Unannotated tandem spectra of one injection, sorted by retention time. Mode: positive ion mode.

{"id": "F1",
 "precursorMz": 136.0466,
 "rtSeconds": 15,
 "ions": [[67.026, 0.04], [77.037, 0.04], [82.039, 0.10], [91.054, 0.05], [92.023, 0.17], [94.038, 0.16], [107.048, 0.04], [109.051, 0.09], [110.034, 0.20], [119.033, 1.00], [120.018, 0.08], [120.037, 0.13]]}

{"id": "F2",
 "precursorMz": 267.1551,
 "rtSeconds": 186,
 "ions": [[114.067, 0.21], [192.147, 0.08], [220.145, 0.05], [238.152, 0.12], [265.136, 0.12], [267.155, 1.00]]}

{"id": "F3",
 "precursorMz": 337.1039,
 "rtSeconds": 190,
 "ions": [[91.053, 0.06], [114.065, 0.51], [120.080, 0.06], [140.042, 0.22], [176.077, 0.06], [218.165, 0.18], [246.159, 0.23], [274.152, 0.26], [275.160, 0.07], [302.148, 1.00], [303.153, 0.21], [320.159, 0.82], [321.163, 0.18], [337.103, 0.17]]}

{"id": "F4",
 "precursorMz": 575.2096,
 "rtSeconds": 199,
 "ions": [[136.075, 0.04], [167.070, 0.07], [249.106, 0.04], [261.103, 0.05], [337.103, 0.06], [365.143, 0.04], [571.312, 0.05], [572.328, 0.26], [575.213, 1.00]]}

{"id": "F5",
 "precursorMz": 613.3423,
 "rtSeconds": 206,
 "ions": [[90.975, 0.04], [169.098, 0.04], [249.156, 0.04], [267.155, 0.25], [268.157, 0.05], [298.143, 0.04], [369.226, 0.05], [611.269, 0.04], [613.342, 1.00]]}

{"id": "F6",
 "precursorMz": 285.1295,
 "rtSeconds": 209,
 "ions": [[104.068, 0.08], [114.065, 0.65], [122.069, 0.15], [123.067, 0.05], [139.110, 0.10], [150.066, 0.16], [163.122, 0.07], [171.134, 0.06], [206.162, 0.21], [224.173, 0.13], [234.161, 0.25], [252.170, 1.00], [253.174, 0.19], [285.127, 0.05]]}

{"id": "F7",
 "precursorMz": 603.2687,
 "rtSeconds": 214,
 "ions": [[227.058, 0.50], [228.061, 0.05], [245.069, 0.46], [246.071, 0.05], [263.080, 0.25], [415.163, 1.00], [416.166, 0.21], [417.167, 0.03]]}

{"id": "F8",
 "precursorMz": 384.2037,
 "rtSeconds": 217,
 "ions": [[195.066, 0.08], [210.149, 0.08], [229.074, 0.13], [295.194, 0.09], [349.164, 0.10], [384.204, 1.00]]}

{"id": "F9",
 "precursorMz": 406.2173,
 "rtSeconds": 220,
 "ions": [[133.082, 0.04], [164.083, 0.05], [391.209, 0.06], [406.215, 1.00]]}

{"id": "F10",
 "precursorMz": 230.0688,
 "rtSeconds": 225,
 "ions": [[77.037, 0.11], [100.990, 0.09], [105.032, 0.85], [106.034, 0.07], [117.000, 0.06], [145.016, 0.14], [147.982, 0.17], [149.059, 0.21], [160.989, 1.00], [163.026, 0.07], [165.992, 0.11], [179.001, 0.64], [197.011, 0.39], [215.021, 0.13]]}

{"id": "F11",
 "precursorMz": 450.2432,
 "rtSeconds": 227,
 "ions": [[86.098, 0.03], [130.063, 0.03], [165.059, 0.03], [179.000, 0.03], [211.063, 0.03], [233.080, 0.03], [240.042, 0.03], [336.187, 0.07], [447.232, 0.05], [447.734, 0.05], [450.243, 1.00]]}

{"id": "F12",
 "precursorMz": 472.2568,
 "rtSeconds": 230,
 "ions": [[134.087, 0.02], [211.062, 0.03], [233.067, 0.03], [267.123, 0.03], [277.095, 0.02], [385.190, 0.02], [469.257, 0.04], [470.246, 0.02], [472.256, 1.00]]}

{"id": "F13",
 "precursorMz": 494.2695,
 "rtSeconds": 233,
 "ions": [[156.076, 0.06], [249.143, 0.06], [315.230, 0.04], [492.270, 0.08], [494.270, 1.00]]}

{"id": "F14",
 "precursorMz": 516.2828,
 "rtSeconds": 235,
 "ions": [[160.096, 0.05], [259.163, 0.03], [295.174, 0.03], [299.173, 0.03], [513.289, 0.03], [513.774, 0.03], [516.282, 1.00]]}

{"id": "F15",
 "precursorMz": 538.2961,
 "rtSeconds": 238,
 "ions": [[279.154, 0.02], [337.101, 0.02], [535.283, 0.02], [538.296, 1.00]]}

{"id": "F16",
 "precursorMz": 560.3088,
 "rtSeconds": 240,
 "ions": [[89.059, 0.02], [337.105, 0.02], [338.112, 0.01], [557.300, 0.01], [557.807, 0.01], [558.306, 0.02], [560.310, 1.00]]}

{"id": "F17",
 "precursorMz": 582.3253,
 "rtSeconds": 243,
 "ions": [[89.061, 0.05], [102.067, 0.10], [133.084, 0.08], [181.051, 0.05], [337.103, 0.06], [558.021, 0.05], [579.352, 0.05], [579.818, 0.05], [582.321, 1.00]]}

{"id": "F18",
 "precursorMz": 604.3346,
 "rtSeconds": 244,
 "ions": [[604.334, 1.00]]}

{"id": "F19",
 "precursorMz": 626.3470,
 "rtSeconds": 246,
 "ions": [[478.993, 0.04], [541.009, 0.11], [623.032, 1.00], [624.034, 0.26], [626.349, 0.41]]}

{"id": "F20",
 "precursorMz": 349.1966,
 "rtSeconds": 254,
 "ions": [[182.128, 0.27], [333.207, 0.45], [347.206, 0.22], [349.200, 1.00]]}

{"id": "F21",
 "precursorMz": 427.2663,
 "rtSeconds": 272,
 "ions": [[114.065, 0.17], [136.061, 0.06], [151.107, 0.03], [223.136, 0.04], [243.097, 0.04], [293.207, 0.04], [297.177, 0.04], [367.183, 0.05], [371.188, 0.03], [427.266, 1.00]]}

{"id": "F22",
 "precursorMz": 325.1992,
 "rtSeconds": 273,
 "ions": [[147.984, 0.07], [160.990, 1.00], [161.994, 0.05], [165.991, 0.05], [175.006, 0.08], [179.001, 0.66], [180.005, 0.10], [193.023, 0.05], [197.010, 0.51], [211.027, 0.06], [215.021, 0.19], [277.067, 0.07], [323.076, 0.07], [325.197, 0.05]]}

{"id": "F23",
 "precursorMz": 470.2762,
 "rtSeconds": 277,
 "ions": [[125.093, 0.05], [140.037, 0.04], [222.147, 0.06], [233.080, 0.17], [234.078, 0.07], [251.131, 0.04], [261.108, 1.00], [262.110, 0.13], [277.213, 0.06], [278.220, 0.05], [284.149, 0.31], [285.152, 0.08], [470.276, 0.09]]}

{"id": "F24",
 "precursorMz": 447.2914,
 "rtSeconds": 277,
 "ions": [[133.098, 0.08], [136.061, 0.08], [160.989, 0.19], [179.000, 0.13], [197.009, 0.05], [261.108, 0.18], [262.106, 0.06], [335.184, 0.07], [447.293, 1.00]]}

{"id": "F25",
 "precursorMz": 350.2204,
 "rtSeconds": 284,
 "ions": [[81.069, 0.18], [125.093, 0.09], [155.106, 0.14], [181.052, 0.16], [211.062, 1.00], [223.100, 0.09], [229.073, 0.55], [247.086, 0.31], [251.095, 0.12], [269.105, 0.09], [272.057, 0.08], [290.068, 0.08], [333.173, 0.48], [334.174, 0.10]]}

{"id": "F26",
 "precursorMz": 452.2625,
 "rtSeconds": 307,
 "ions": [[234.110, 0.03], [262.103, 0.02], [264.129, 0.03], [304.223, 0.02], [316.223, 0.02], [334.239, 0.03], [342.209, 0.04], [416.242, 0.04], [434.252, 0.15], [435.257, 0.05], [449.177, 0.03], [449.251, 0.03], [450.181, 0.03], [452.264, 1.00]]}

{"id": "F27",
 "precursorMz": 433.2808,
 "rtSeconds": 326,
 "ions": [[91.054, 0.04], [136.061, 0.06], [137.044, 1.00], [138.047, 0.05], [139.049, 0.04], [431.276, 0.05]]}

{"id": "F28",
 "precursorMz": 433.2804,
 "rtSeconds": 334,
 "ions": [[127.109, 0.04], [137.044, 1.00], [138.047, 0.10], [367.181, 0.03], [415.268, 0.09], [431.260, 0.03]]}

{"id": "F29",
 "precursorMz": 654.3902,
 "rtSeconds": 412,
 "ions": [[89.058, 0.02], [133.085, 0.03], [166.089, 0.01], [177.114, 0.01], [247.208, 0.01], [365.138, 0.03], [451.230, 0.01], [610.029, 0.01], [610.353, 0.01], [625.358, 0.02], [652.049, 0.03], [652.381, 0.06], [652.713, 0.02], [654.388, 1.00]]}

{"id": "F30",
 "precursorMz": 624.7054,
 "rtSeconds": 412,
 "ions": [[477.991, 0.05], [540.009, 0.12], [558.020, 0.03], [622.033, 1.00], [623.035, 0.19], [624.703, 0.26]]}

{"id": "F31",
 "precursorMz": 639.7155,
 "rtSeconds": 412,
 "ions": [[89.059, 0.01], [121.064, 0.01], [133.086, 0.02], [144.076, 0.02], [146.092, 0.01], [166.088, 0.01], [177.110, 0.02], [247.205, 0.02], [595.353, 0.02], [595.690, 0.01], [637.375, 0.04], [637.702, 0.04], [638.041, 0.02], [639.712, 1.00]]}

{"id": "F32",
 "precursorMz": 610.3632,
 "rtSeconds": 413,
 "ions": [[89.060, 0.02], [121.064, 0.01], [124.079, 0.01], [133.086, 0.03], [166.090, 0.02], [177.112, 0.02], [247.208, 0.02], [407.205, 0.01], [451.233, 0.01], [581.322, 0.01], [608.020, 0.07], [608.355, 0.07], [608.693, 0.03], [610.362, 1.00]]}

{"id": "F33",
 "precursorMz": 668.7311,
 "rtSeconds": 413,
 "ions": [[133.085, 0.06], [177.109, 0.04], [365.137, 0.03], [371.163, 0.20], [566.339, 0.04], [624.701, 0.06], [625.033, 0.07], [625.371, 0.05], [625.700, 0.04], [666.427, 0.05], [666.719, 0.05], [666.924, 0.05], [667.057, 0.05], [668.728, 1.00]]}

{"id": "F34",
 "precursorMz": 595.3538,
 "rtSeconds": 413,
 "ions": [[89.059, 0.02], [102.067, 0.01], [124.079, 0.01], [133.086, 0.03], [144.076, 0.01], [177.111, 0.02], [247.206, 0.01], [363.178, 0.01], [407.204, 0.02], [451.235, 0.02], [495.261, 0.01], [593.345, 0.08], [593.680, 0.07], [595.352, 1.00]]}

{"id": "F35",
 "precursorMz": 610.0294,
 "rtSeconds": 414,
 "ions": [[89.059, 0.02], [133.086, 0.02], [177.114, 0.02], [247.204, 0.01], [317.210, 0.20], [318.213, 0.03], [407.205, 0.01], [566.001, 0.02], [566.339, 0.02], [606.427, 0.02], [607.435, 0.02], [608.022, 0.07], [608.353, 0.05], [610.027, 1.00]]}

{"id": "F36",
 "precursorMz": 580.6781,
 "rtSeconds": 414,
 "ions": [[89.059, 0.01], [102.067, 0.01], [121.064, 0.01], [133.085, 0.03], [177.112, 0.02], [247.206, 0.01], [407.208, 0.01], [451.232, 0.02], [495.260, 0.01], [578.366, 0.03], [578.669, 0.08], [578.870, 0.02], [579.006, 0.08], [580.676, 1.00]]}

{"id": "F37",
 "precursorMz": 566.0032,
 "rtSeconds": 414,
 "ions": [[89.059, 0.03], [102.067, 0.02], [121.064, 0.02], [124.081, 0.01], [133.087, 0.03], [177.113, 0.02], [247.207, 0.01], [407.206, 0.02], [451.232, 0.02], [495.261, 0.01], [563.410, 0.01], [563.996, 0.09], [564.329, 0.08], [566.001, 1.00]]}

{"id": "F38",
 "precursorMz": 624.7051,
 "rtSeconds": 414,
 "ions": [[477.992, 0.04], [540.009, 0.11], [622.034, 1.00], [623.037, 0.18], [624.702, 0.08]]}

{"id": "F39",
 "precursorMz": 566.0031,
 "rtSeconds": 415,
 "ions": [[89.060, 0.02], [121.064, 0.01], [133.087, 0.02], [177.114, 0.01], [233.075, 0.02], [247.208, 0.02], [407.208, 0.02], [451.231, 0.02], [551.319, 0.01], [562.405, 0.01], [563.406, 0.04], [563.994, 0.13], [564.330, 0.09], [566.001, 1.00]]}

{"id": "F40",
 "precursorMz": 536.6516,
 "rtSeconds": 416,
 "ions": [[89.060, 0.03], [121.064, 0.04], [124.080, 0.02], [133.085, 0.04], [177.114, 0.02], [233.072, 0.03], [419.226, 0.02], [451.234, 0.03], [495.263, 0.02], [534.343, 0.09], [534.644, 0.17], [534.841, 0.06], [534.979, 0.15], [536.650, 1.00]]}

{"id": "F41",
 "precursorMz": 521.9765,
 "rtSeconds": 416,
 "ions": [[89.058, 0.04], [121.064, 0.03], [133.085, 0.04], [177.114, 0.03], [189.042, 0.02], [233.068, 0.02], [271.152, 0.03], [407.203, 0.02], [451.233, 0.02], [507.291, 0.02], [519.376, 0.04], [519.968, 0.24], [520.305, 0.17], [521.974, 1.00]]}

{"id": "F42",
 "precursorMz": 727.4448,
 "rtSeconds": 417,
 "ions": [[89.060, 0.01], [121.065, 0.01], [133.086, 0.02], [165.090, 0.01], [177.111, 0.01], [247.208, 0.01], [291.235, 0.01], [684.390, 0.01], [724.432, 0.01], [724.937, 0.01], [727.443, 1.00]]}

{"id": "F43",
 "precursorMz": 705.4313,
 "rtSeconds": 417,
 "ions": [[89.058, 0.01], [102.067, 0.01], [121.064, 0.01], [133.086, 0.02], [165.092, 0.01], [177.113, 0.01], [247.207, 0.01], [291.233, 0.01], [702.421, 0.01], [702.922, 0.01], [705.429, 1.00]]}

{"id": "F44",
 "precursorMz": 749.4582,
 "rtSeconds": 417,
 "ions": [[89.059, 0.01], [124.081, 0.01], [133.086, 0.02], [177.112, 0.01], [247.208, 0.01], [291.233, 0.01], [683.419, 0.01], [683.922, 0.01], [746.442, 0.01], [746.951, 0.01], [749.457, 1.00]]}

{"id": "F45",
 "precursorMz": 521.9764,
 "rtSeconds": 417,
 "ions": [[89.059, 0.05], [133.086, 0.09], [239.132, 0.05], [241.217, 0.03], [271.151, 0.04], [339.291, 0.04], [451.235, 0.04], [495.264, 0.04], [518.382, 0.06], [519.310, 0.04], [519.384, 0.24], [519.970, 0.26], [520.303, 0.13], [521.976, 1.00]]}

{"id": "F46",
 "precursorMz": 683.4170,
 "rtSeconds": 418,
 "ions": [[89.060, 0.01], [121.065, 0.01], [124.080, 0.01], [133.086, 0.02], [177.112, 0.01], [247.206, 0.01], [680.408, 0.01], [680.908, 0.01], [683.415, 1.00]]}

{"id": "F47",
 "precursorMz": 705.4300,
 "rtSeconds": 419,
 "ions": [[89.060, 0.01], [121.065, 0.01], [133.086, 0.02], [177.112, 0.01], [247.207, 0.01], [291.234, 0.01], [639.391, 0.01], [639.890, 0.01], [702.418, 0.01], [702.920, 0.01], [705.429, 1.00]]}

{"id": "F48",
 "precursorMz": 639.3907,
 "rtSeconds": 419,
 "ions": [[89.059, 0.01], [121.064, 0.01], [133.086, 0.02], [177.113, 0.01], [247.205, 0.01], [596.333, 0.01], [636.382, 0.02], [636.880, 0.01], [639.389, 1.00]]}

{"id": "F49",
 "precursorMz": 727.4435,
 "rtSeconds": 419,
 "ions": [[89.061, 0.01], [133.086, 0.03], [147.081, 0.01], [177.113, 0.01], [247.210, 0.01], [291.234, 0.01], [661.404, 0.02], [661.906, 0.01], [669.385, 0.01], [683.411, 0.01], [724.434, 0.01], [724.930, 0.01], [725.440, 0.01], [727.443, 1.00]]}

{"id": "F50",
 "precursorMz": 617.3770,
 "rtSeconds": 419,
 "ions": [[89.060, 0.01], [121.065, 0.01], [133.086, 0.02], [177.112, 0.01], [247.206, 0.01], [393.974, 0.01], [475.996, 0.01], [477.992, 0.02], [540.012, 0.04], [558.023, 0.02], [614.367, 0.02], [614.870, 0.01], [615.368, 0.01], [617.375, 1.00]]}

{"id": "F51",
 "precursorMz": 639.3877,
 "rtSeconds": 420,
 "ions": [[89.059, 0.01], [121.062, 0.01], [133.085, 0.02], [177.112, 0.01], [636.380, 0.01], [636.882, 0.01], [637.385, 0.01], [639.387, 1.00]]}

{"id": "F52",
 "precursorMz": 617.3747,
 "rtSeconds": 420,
 "ions": [[89.059, 0.01], [133.087, 0.01], [247.205, 0.01], [393.977, 0.01], [413.980, 0.01], [455.993, 0.01], [475.999, 0.01], [477.992, 0.02], [540.012, 0.07], [558.020, 0.02], [614.364, 0.01], [614.865, 0.01], [615.370, 0.01], [617.373, 1.00]]}

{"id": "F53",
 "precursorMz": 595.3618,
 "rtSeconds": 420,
 "ions": [[89.059, 0.01], [121.064, 0.01], [133.086, 0.02], [177.111, 0.01], [247.208, 0.01], [291.235, 0.01], [552.309, 0.01], [592.350, 0.02], [592.858, 0.01], [593.354, 0.01], [595.360, 1.00]]}

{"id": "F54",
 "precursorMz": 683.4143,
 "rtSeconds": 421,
 "ions": [[89.060, 0.01], [102.067, 0.01], [124.080, 0.01], [133.086, 0.02], [177.113, 0.01], [247.209, 0.01], [451.238, 0.01], [617.375, 0.02], [617.881, 0.01], [624.844, 0.01], [658.727, 0.01], [680.404, 0.02], [681.393, 0.01], [683.413, 1.00]]}

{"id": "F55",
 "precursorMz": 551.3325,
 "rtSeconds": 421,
 "ions": [[85.100, 0.01], [89.057, 0.01], [121.063, 0.01], [133.087, 0.01], [165.090, 0.01], [243.125, 0.01], [247.204, 0.01], [331.171, 0.01], [488.256, 0.01], [508.274, 0.01], [548.325, 0.02], [548.824, 0.02], [549.325, 0.01], [551.331, 1.00]]}

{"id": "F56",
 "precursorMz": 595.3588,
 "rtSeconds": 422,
 "ions": [[89.061, 0.01], [121.064, 0.01], [133.084, 0.02], [451.235, 0.01], [529.320, 0.01], [537.293, 0.01], [592.354, 0.02], [592.855, 0.01], [593.355, 0.01], [595.358, 1.00]]}

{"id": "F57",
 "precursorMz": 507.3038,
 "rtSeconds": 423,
 "ions": [[89.059, 0.02], [121.065, 0.02], [133.084, 0.03], [144.075, 0.01], [227.124, 0.02], [233.072, 0.02], [247.205, 0.02], [277.091, 0.01], [333.195, 0.01], [376.205, 0.01], [504.293, 0.03], [504.793, 0.03], [505.309, 0.04], [507.302, 1.00]]}

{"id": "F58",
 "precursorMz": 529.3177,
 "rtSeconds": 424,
 "ions": [[89.058, 0.02], [121.062, 0.03], [133.085, 0.03], [147.080, 0.02], [233.075, 0.01], [341.300, 0.03], [526.310, 0.03], [526.639, 0.03], [526.807, 0.03], [527.324, 0.03], [529.316, 1.00]]}

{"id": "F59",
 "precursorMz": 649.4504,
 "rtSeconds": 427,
 "ions": [[337.106, 0.01], [617.367, 0.01], [646.386, 0.06], [646.888, 0.04], [647.385, 0.01], [647.903, 0.01], [649.450, 1.00]]}

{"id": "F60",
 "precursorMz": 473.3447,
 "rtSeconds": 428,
 "ions": [[381.315, 0.01], [473.344, 1.00]]}

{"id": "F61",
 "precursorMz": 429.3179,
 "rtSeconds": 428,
 "ions": [[428.268, 0.01], [428.767, 0.01], [429.318, 1.00]]}

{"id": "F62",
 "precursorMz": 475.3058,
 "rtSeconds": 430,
 "ions": [[473.344, 1.00], [475.305, 0.53]]}

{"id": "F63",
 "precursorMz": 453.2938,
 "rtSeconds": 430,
 "ions": [[89.059, 0.04], [331.153, 0.02], [385.177, 0.03], [386.174, 0.02], [450.280, 0.04], [450.784, 0.05], [451.286, 0.02], [453.291, 1.00]]}

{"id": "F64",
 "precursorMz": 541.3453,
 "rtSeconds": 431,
 "ions": [[89.058, 0.01], [133.086, 0.02], [385.182, 0.01], [415.181, 0.01], [538.337, 0.02], [538.836, 0.01], [539.355, 0.01], [541.345, 1.00]]}

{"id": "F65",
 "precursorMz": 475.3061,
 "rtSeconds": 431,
 "ions": [[472.296, 0.05], [472.799, 0.05], [473.345, 0.61], [475.305, 1.00]]}

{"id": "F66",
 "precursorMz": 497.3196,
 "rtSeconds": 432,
 "ions": [[89.058, 0.02], [133.083, 0.01], [177.112, 0.01], [379.164, 0.01], [494.311, 0.03], [494.811, 0.02], [495.322, 0.01], [497.318, 1.00]]}

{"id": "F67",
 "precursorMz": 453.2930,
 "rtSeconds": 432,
 "ions": [[89.060, 0.03], [133.085, 0.01], [331.156, 0.03], [349.167, 0.01], [385.176, 0.01], [450.285, 0.07], [450.784, 0.06], [451.286, 0.01], [453.292, 1.00]]}

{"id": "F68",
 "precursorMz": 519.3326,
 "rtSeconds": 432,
 "ions": [[89.059, 0.01], [103.036, 0.01], [133.087, 0.02], [177.109, 0.01], [486.806, 0.01], [516.325, 0.02], [516.823, 0.01], [517.316, 0.01], [517.372, 0.13], [519.332, 1.00]]}

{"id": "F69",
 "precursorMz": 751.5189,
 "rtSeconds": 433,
 "ions": [[751.519, 1.00]]}

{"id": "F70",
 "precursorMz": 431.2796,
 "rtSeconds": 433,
 "ions": [[89.059, 0.02], [133.084, 0.02], [189.040, 0.02], [207.051, 0.02], [233.068, 0.04], [393.357, 0.02], [406.760, 0.02], [428.271, 0.08], [428.776, 0.05], [429.319, 0.47], [429.772, 0.04], [431.279, 1.00]]}

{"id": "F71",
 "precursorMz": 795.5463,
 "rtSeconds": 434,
 "ions": [[795.546, 1.00]]}

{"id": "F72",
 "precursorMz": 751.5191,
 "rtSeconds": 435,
 "ions": [[751.519, 1.00]]}

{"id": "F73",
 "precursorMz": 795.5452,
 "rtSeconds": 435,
 "ions": [[795.546, 1.00]]}

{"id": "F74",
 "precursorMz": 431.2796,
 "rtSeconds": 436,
 "ions": [[89.058, 0.04], [133.085, 0.02], [174.074, 0.02], [177.111, 0.02], [428.275, 0.08], [428.773, 0.12], [429.278, 0.06], [429.317, 0.19], [431.278, 1.00]]}

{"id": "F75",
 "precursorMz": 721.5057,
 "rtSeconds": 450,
 "ions": [[445.234, 0.01], [719.472, 0.01], [721.509, 1.00]]}

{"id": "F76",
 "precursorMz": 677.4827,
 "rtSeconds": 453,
 "ions": [[337.114, 0.01], [675.458, 0.01], [677.481, 1.00]]}

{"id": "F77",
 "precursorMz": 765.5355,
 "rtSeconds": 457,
 "ions": [[765.533, 1.00]]}

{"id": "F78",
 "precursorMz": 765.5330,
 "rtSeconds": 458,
 "ions": [[765.424, 0.02], [765.534, 1.00]]}

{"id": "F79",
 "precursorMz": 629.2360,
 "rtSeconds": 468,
 "ions": [[97.100, 0.06], [261.109, 0.37], [287.091, 0.07], [335.215, 0.06], [409.127, 0.38], [410.127, 0.10], [507.181, 0.08], [626.358, 0.07], [627.381, 0.07], [629.236, 1.00]]}

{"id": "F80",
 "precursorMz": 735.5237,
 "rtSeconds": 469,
 "ions": [[735.376, 0.03], [735.523, 1.00]]}

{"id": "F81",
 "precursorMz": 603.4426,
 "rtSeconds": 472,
 "ions": [[601.445, 0.02], [603.443, 1.00]]}

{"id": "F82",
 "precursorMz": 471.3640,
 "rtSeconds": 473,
 "ions": [[383.328, 0.08], [425.331, 0.05], [425.360, 0.06], [453.334, 0.19], [454.335, 0.08], [471.367, 1.00]]}

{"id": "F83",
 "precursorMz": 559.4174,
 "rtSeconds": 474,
 "ions": [[559.417, 1.00]]}

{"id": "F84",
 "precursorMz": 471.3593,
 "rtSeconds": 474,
 "ions": [[135.001, 0.04], [194.943, 0.04], [212.948, 0.06], [383.328, 0.07], [425.343, 0.06], [453.336, 0.13], [454.342, 0.06], [471.365, 1.00]]}

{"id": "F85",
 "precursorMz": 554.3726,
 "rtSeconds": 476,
 "ions": [[551.628, 0.08], [551.862, 0.05], [554.373, 1.00]]}

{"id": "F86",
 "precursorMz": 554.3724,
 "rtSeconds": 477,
 "ions": [[133.085, 0.06], [340.320, 0.04], [551.626, 0.08], [554.370, 1.00]]}

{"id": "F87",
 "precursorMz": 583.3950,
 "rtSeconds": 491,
 "ions": [[583.393, 1.00]]}

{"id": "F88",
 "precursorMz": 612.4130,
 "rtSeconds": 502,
 "ions": [[283.257, 0.05], [609.343, 0.19], [610.350, 0.05], [612.414, 1.00]]}

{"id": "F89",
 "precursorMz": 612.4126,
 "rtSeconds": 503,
 "ions": [[283.266, 0.04], [609.340, 0.08], [612.415, 1.00]]}

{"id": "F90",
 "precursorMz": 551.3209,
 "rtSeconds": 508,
 "ions": [[421.194, 0.06], [449.249, 0.08], [450.258, 0.04], [451.269, 0.07], [477.241, 0.13], [495.269, 0.06], [549.306, 0.05], [551.320, 1.00]]}

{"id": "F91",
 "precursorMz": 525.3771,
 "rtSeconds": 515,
 "ions": [[523.601, 0.11], [525.377, 1.00]]}

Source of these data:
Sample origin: Homo sapiens
MS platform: maXis
Study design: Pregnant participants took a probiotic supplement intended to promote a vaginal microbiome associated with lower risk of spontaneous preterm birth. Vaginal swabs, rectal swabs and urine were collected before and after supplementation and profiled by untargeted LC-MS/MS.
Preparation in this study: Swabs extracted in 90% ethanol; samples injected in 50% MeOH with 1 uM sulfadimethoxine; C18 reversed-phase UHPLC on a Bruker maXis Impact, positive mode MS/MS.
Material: vaginal swab
Clinical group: pregnant
Treatment: after probiotic supplement
Method: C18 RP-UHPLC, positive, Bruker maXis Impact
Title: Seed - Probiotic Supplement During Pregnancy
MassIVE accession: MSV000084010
